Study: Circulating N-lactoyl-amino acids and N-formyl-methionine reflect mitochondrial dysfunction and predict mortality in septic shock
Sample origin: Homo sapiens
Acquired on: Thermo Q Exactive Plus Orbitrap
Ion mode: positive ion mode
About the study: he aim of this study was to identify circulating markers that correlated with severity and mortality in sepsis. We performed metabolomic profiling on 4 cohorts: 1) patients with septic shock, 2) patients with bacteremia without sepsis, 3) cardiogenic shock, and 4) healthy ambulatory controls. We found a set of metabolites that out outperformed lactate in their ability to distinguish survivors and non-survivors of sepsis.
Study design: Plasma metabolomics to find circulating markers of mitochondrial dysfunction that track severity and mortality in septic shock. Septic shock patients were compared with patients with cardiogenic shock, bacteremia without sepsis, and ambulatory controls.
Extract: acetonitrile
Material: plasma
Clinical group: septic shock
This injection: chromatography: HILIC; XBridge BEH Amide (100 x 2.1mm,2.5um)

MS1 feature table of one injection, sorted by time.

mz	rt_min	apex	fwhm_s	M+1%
214.032	6.33	1.9e5	5	-
197.053	6.33	1.7e5	5	-
263.088	6.33	1.7e5	6	-
445.011	6.33	1.5e5	6	-
367.991	6.33	1.3e5	6	-
271.090	6.33	1.2e5	6	-
391.284	6.33	1.2e5	23	35
132.102	6.33	1.1e5	22	-
259.061	6.33	1.1e5	5	-
142.035	6.33	1.1e5	4	-
271.077	6.33	1.0e5	4	-
260.074	6.33	1.0e5	5	-
288.087	6.33	8.7e4	13	-
84.261	6.33	8.6e4	5	-
166.086	6.33	8.5e4	5	-
113.071	6.33	7.7e4	22	-
355.021	6.33	7.5e4	5	-
375.099	6.33	6.8e4	12	-
324.150	6.33	6.5e4	10	-
86.097	6.33	6.5e4	22	-
122.096	6.33	6.0e4	7	-
780.030	6.33	5.2e4	6	-
116.107	6.33	4.9e4	19	-
278.124	6.35	3.0e5	5	-
187.071	6.35	2.4e5	6	-
143.082	6.35	1.4e5	8	-
263.056	6.35	1.3e5	6	-
289.071	6.35	9.8e4	8	-
209.073	6.35	9.5e4	8	-
224.095	6.35	6.1e4	11	-
187.144	6.35	5.8e4	6	-
846.002	6.35	5.7e4	5	-
334.137	6.35	5.7e4	11	-
124.024	6.35	5.6e4	7	-
327.008	6.35	4.6e4	21	-
376.142	6.36	1.1e6	5	-
381.079	6.36	6.2e5	7	-
359.124	6.36	2.7e5	11	-
379.150	6.36	1.9e5	4	-
111.055	6.36	1.9e5	22	-
95.060	6.36	1.7e5	14	-
185.032	6.36	1.7e5	6	-
480.186	6.36	1.2e5	5	-
258.110	6.36	1.2e5	10	-
395.117	6.36	1.1e5	10	-
261.077	6.36	1.0e5	7	-
447.106	6.36	9.0e4	5	-
202.069	6.36	7.8e4	7	-
199.181	6.36	4.7e4	21	-
146.118	6.38	3.9e5	16	-
263.124	6.38	3.8e5	8	-
157.074	6.38	2.2e5	17	-
430.162	6.38	1.3e5	11	-
76.076	6.38	1.2e5	22	-
264.090	6.38	1.1e5	11	-
153.159	6.38	9.4e4	18	-
332.952	6.38	8.5e4	7	-
348.071	6.38	7.6e4	17	-
386.124	6.38	7.2e4	13	-
144.102	6.38	6.9e4	22	-
82.052	6.38	6.6e4	21	-
306.166	6.38	6.3e4	5	-
501.199	6.38	5.9e4	9	-
400.903	6.38	5.1e4	7	-
171.169	6.40	9.1e5	23	7
162.113	6.40	6.7e5	23	8
274.910	6.40	6.6e5	8	-
124.087	6.40	4.8e5	23	-
318.900	6.40	3.4e5	8	-
132.077	6.40	2.5e5	19	-
340.882	6.40	2.4e5	7	-
74.097	6.40	2.2e5	16	-
296.918	6.40	2.0e5	8	-
286.151	6.40	1.6e5	5	-
402.883	6.40	1.4e5	7	-
170.100	6.40	1.3e5	21	-
205.082	6.40	1.3e5	10	-
380.875	6.40	1.2e5	7	-
170.085	6.40	1.1e5	12	-
356.913	6.40	1.0e5	7	-
446.846	6.40	9.8e4	7	-
256.300	6.40	9.4e4	23	-
145.134	6.40	8.2e4	7	-
422.885	6.40	8.1e4	7	-
129.139	6.40	7.9e4	6	-
208.939	6.40	7.6e4	7	-
380.901	6.40	6.6e4	7	-
486.865	6.40	6.5e4	7	-
424.864	6.40	6.5e4	7	-
146.926	6.40	6.5e4	7	-
175.119	6.40	6.4e4	9	-
99.067	6.40	6.3e4	15	-
462.878	6.40	5.8e4	6	-
464.883	6.40	5.7e4	7	-
398.924	6.40	5.6e4	7	-
570.847	6.40	5.1e4	6	-
526.883	6.40	4.8e4	7	-
257.074	6.43	4.5e5	7	11
125.071	6.43	1.9e5	23	-
279.056	6.43	1.9e5	7	-
257.062	6.43	1.8e5	6	-
250.892	6.43	9.5e4	13	-
301.039	6.43	9.5e4	6	-
156.082	6.43	9.2e4	13	-
279.044	6.43	8.2e4	5	-
246.080	6.43	7.2e4	9	-
229.130	6.43	6.7e4	12	-
288.004	6.43	6.7e4	11	-
184.920	6.43	6.5e4	9	-
122.071	6.43	6.3e4	21	-
214.090	6.43	5.1e4	21	-
290.884	6.43	4.8e4	6	-
323.020	6.43	4.7e4	5	-
349.111	6.45	2.9e5	5	-
194.033	6.45	2.7e5	12	-
392.116	6.45	2.5e5	10	-
191.066	6.45	1.7e5	11	-
371.187	6.45	1.6e5	11	-
337.153	6.45	1.3e5	11	-
245.113	6.45	1.2e5	6	-
108.056	6.45	1.0e5	21	-
399.128	6.45	1.0e5	7	-
232.129	6.45	9.3e4	5	-
675.245	6.45	6.6e4	8	-
213.048	6.45	6.5e4	10	-
697.228	6.45	6.4e4	6	-
360.150	6.47	1.8e5	16	-
151.070	6.47	4.8e4	9	-
346.020	6.49	5.8e5	7	-
365.203	6.49	3.2e5	6	-
145.097	6.49	2.0e5	5	-
368.002	6.49	1.6e5	6	-
259.140	6.49	8.9e4	10	-
342.017	6.49	7.3e4	4	-
298.053	6.51	9.7e5	9	10
88.076	6.51	3.7e5	17	-
320.035	6.51	3.0e5	7	-
298.101	6.51	1.3e5	4	-
286.916	6.51	1.2e5	4	-
371.223	6.51	1.0e5	5	-
84.044	6.53	6.4e5	18	6
364.171	6.53	5.5e5	4	-
85.040	6.53	2.0e5	23	-
86.060	6.53	1.3e5	16	-
166.916	6.53	1.0e5	9	-
337.143	6.53	8.9e4	11	-
557.049	6.53	7.5e4	15	-
115.050	6.53	7.2e4	22	-
96.044	6.53	6.8e4	17	-
576.948	6.53	5.2e4	6	-
228.232	6.53	5.0e4	19	-
132.066	6.55	9.8e5	5	-
382.837	6.55	8.7e5	5	-
137.983	6.55	7.9e5	5	-
191.103	6.55	7.9e5	12	7
157.061	6.55	6.0e5	19	7
205.118	6.55	5.3e5	24	11
183.965	6.55	4.8e5	5	-
555.053	6.55	4.5e5	19	-
133.028	6.55	4.3e5	5	-
257.933	6.55	3.7e5	5	-
240.906	6.55	3.0e5	5	-
238.092	6.55	3.0e5	6	-
274.092	6.55	3.0e5	5	20
435.017	6.55	2.9e5	6	26
502.786	6.55	2.8e5	5	-
104.071	6.55	2.8e5	23	-
144.934	6.55	2.7e5	6	-
171.076	6.55	2.4e5	58	-
292.103	6.55	2.4e5	5	-
205.082	6.55	2.2e5	5	-
264.884	6.55	2.2e5	5	-
413.035	6.55	2.1e5	5	-
106.050	6.55	2.1e5	7	-
158.913	6.55	2.0e5	5	-
149.023	6.55	2.0e5	26	-
114.055	6.55	2.0e5	5	-
278.862	6.55	1.9e5	5	-
656.201	6.55	1.8e5	5	-
454.155	6.55	1.6e5	5	-
88.039	6.55	1.6e5	6	-
217.082	6.55	1.6e5	6	-
456.999	6.55	1.5e5	7	21
622.736	6.55	1.5e5	5	-
309.130	6.55	1.4e5	6	23
175.083	6.55	1.3e5	18	-
524.769	6.55	1.2e5	6	-
742.686	6.55	1.1e5	5	-
384.832	6.55	1.0e5	5	-
192.050	6.55	1.0e5	5	-
146.045	6.55	9.7e4	5	-
176.067	6.55	9.5e4	7	-
398.811	6.55	8.8e4	5	-
149.056	6.55	8.5e4	9	-
136.062	6.55	8.0e4	16	-
764.667	6.55	7.9e4	5	-
375.187	6.55	7.8e4	7	-
89.035	6.55	7.8e4	7	-
644.718	6.55	7.6e4	5	-
123.055	6.55	7.4e4	21	-
